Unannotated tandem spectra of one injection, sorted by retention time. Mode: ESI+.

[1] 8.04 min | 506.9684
{"peakList": {"59.029": 0.14, "65.977": 0.14, "75.021": 0.14, "97.033": 0.42, "112.052": 0.14, "136.062": 0.14, "180.095": 0.28, "184.079": 0.28, "200.940": 0.90, "213.775": 0.14, "216.995": 0.28, "227.071": 0.42, "235.009": 0.14, "238.076": 0.14, "247.080": 0.14, "280.908": 0.56, "286.017": 0.28, "296.965": 0.28, "329.023": 0.42, "376.920": 1.00, "427.025": 0.28, "465.986": 0.28}}

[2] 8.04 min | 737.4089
{"peakList": {"70.064": 1.00, "72.084": 1.00, "78.041": 1.00, "81.006": 1.00, "87.076": 1.00, "100.919": 1.00, "120.080": 1.00, "156.060": 1.00, "184.091": 1.00, "200.114": 1.00, "201.133": 1.00, "205.262": 1.00, "207.056": 1.00, "227.084": 1.00, "259.108": 1.00, "316.118": 1.00, "342.194": 1.00, "362.293": 1.00, "364.764": 1.00, "367.030": 1.00, "376.901": 1.00, "379.101": 1.00}}

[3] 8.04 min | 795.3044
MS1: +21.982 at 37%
{"peakList": {"66.062": 0.11, "72.087": 0.11, "87.084": 0.11, "104.846": 0.11, "134.016": 0.11, "136.067": 0.11, "173.081": 0.11, "184.076": 0.34, "198.032": 0.11, "262.053": 0.11, "269.180": 0.11, "277.119": 0.11, "340.016": 0.11, "343.117": 0.11, "362.400": 0.11, "407.236": 0.23, "410.919": 0.11, "451.019": 0.11, "601.365": 0.46, "737.731": 0.23, "777.301": 0.34, "795.295": 1.00}}

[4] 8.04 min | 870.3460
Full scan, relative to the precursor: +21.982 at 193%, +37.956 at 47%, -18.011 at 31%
{"peakList": {"112.143": 0.31, "150.195": 0.16, "160.831": 0.16, "163.068": 0.16, "183.082": 0.16, "184.077": 0.31, "186.238": 0.16, "195.951": 0.16, "204.094": 0.46, "206.066": 0.16, "207.107": 0.16, "222.103": 1.00, "309.679": 0.16, "340.859": 0.31, "384.169": 0.46, "528.210": 0.31, "546.226": 0.31, "690.256": 0.31, "708.295": 0.31, "795.291": 0.31, "795.441": 0.31, "852.343": 0.62}}

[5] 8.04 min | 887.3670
{"peakList": {"70.068": 0.33, "86.098": 0.33, "101.076": 0.33, "126.060": 0.17, "143.080": 0.17, "151.178": 0.17, "163.058": 0.17, "179.792": 0.17, "184.085": 0.17, "204.092": 0.50, "222.105": 0.83, "233.110": 0.17, "325.137": 0.17, "384.149": 0.50, "528.210": 0.33, "546.242": 0.50, "690.267": 0.66, "708.284": 0.83, "711.137": 0.33, "852.352": 1.00, "870.347": 0.66, "870.451": 0.33}}

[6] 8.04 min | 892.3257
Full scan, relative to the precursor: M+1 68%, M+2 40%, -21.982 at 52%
{"peakList": {"70.070": 0.02, "81.005": 0.02, "84.046": 0.02, "86.098": 0.04, "184.083": 0.02, "204.088": 0.04, "222.107": 0.04, "367.277": 0.02, "368.213": 0.02, "384.202": 0.02, "411.789": 0.04, "488.722": 0.02, "517.883": 0.02, "540.748": 0.02, "546.222": 0.02, "632.928": 0.02, "664.159": 0.02, "690.263": 0.02, "708.291": 0.02, "870.596": 0.04, "886.763": 0.04, "892.330": 1.00}}

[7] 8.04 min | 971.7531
{"peakList": {"86.098": 0.18, "143.086": 0.18, "670.403": 0.26, "675.712": 0.44, "676.048": 0.26, "708.733": 0.35, "709.069": 0.44, "709.410": 0.26, "732.416": 0.35, "755.421": 0.54, "755.765": 0.68, "756.082": 0.44, "756.430": 0.26, "785.102": 0.58, "785.441": 0.54, "785.772": 1.00, "786.107": 0.44, "804.472": 0.26, "804.787": 0.26, "828.130": 0.26, "828.801": 0.26, "892.338": 0.66}}

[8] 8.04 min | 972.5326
{"peakList": {"278.921": 0.20, "356.206": 0.20, "413.213": 0.20, "435.365": 0.20, "488.228": 0.40, "676.048": 0.40, "703.400": 0.40, "708.740": 0.40, "709.399": 0.40, "732.062": 0.40, "738.101": 0.40, "755.754": 0.40, "756.094": 0.40, "785.449": 0.60, "785.780": 0.60, "798.437": 0.40, "852.483": 0.40, "926.701": 0.40, "948.021": 0.60, "948.259": 1.00, "948.527": 0.40, "972.522": 0.60}}

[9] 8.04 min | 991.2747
{"peakList": {"45.951": 0.03, "180.095": 0.05, "184.079": 0.03, "204.086": 0.02, "218.997": 0.02, "229.238": 0.02, "316.125": 0.02, "316.898": 0.02, "350.677": 0.02, "472.235": 0.08, "506.959": 0.02, "652.667": 0.02, "709.421": 0.03, "971.676": 0.05, "971.803": 0.03, "971.939": 0.03, "972.176": 0.03, "972.289": 0.03, "972.487": 0.03, "986.773": 0.05, "987.281": 0.05, "991.273": 1.00}}

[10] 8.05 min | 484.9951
{"peakList": {"52.932": 0.05, "58.068": 0.05, "69.012": 0.05, "84.086": 0.09, "85.086": 0.05, "97.031": 1.00, "112.058": 0.14, "113.051": 0.05, "122.081": 0.05, "126.095": 0.05, "127.105": 0.05, "148.041": 0.05, "177.004": 0.05, "184.079": 0.05, "195.016": 0.05, "209.063": 0.05, "221.218": 0.05, "227.082": 0.09, "351.258": 0.14, "352.265": 0.19, "369.268": 0.09, "370.273": 0.09}}

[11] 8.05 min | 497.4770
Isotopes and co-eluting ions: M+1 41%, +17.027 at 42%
{"peakList": {"70.069": 0.04, "84.080": 0.04, "97.034": 0.07, "129.106": 0.04, "144.080": 0.04, "200.013": 0.04, "230.895": 0.04, "243.100": 0.04, "300.233": 0.03, "300.889": 0.03, "302.040": 0.03, "315.164": 0.04, "336.993": 0.04, "352.249": 0.04, "370.260": 0.07, "400.396": 0.04, "456.503": 0.04, "462.353": 0.04, "482.266": 0.04, "484.292": 0.07, "485.112": 0.04, "485.301": 1.00}}

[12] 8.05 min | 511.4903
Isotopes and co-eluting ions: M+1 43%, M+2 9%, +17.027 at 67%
{"peakList": {"42.990": 1.00, "84.079": 1.00, "86.098": 1.00, "161.929": 1.00, "181.071": 1.00, "206.079": 1.00, "213.083": 1.00, "221.088": 1.00, "280.080": 0.86, "295.151": 0.86, "297.156": 0.86, "297.927": 0.86, "308.113": 1.00, "355.676": 1.00, "372.066": 1.00, "375.320": 1.00, "390.308": 1.00, "405.165": 1.00, "420.282": 1.00, "452.055": 1.00, "461.230": 1.00, "494.143": 1.00}}

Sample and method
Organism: Homo sapiens
Instrument: ABI Sciex 6600 TripleTOF
Sample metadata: material: breast cancer cells; strain: MCF-7; genotype: wild type; chromatography: Reversed phase; ACQUITY UPLC BEH Amide (100 x 2.1mm,1.7um); sample source: MCF-7 cell; treatment: Wild-type
Data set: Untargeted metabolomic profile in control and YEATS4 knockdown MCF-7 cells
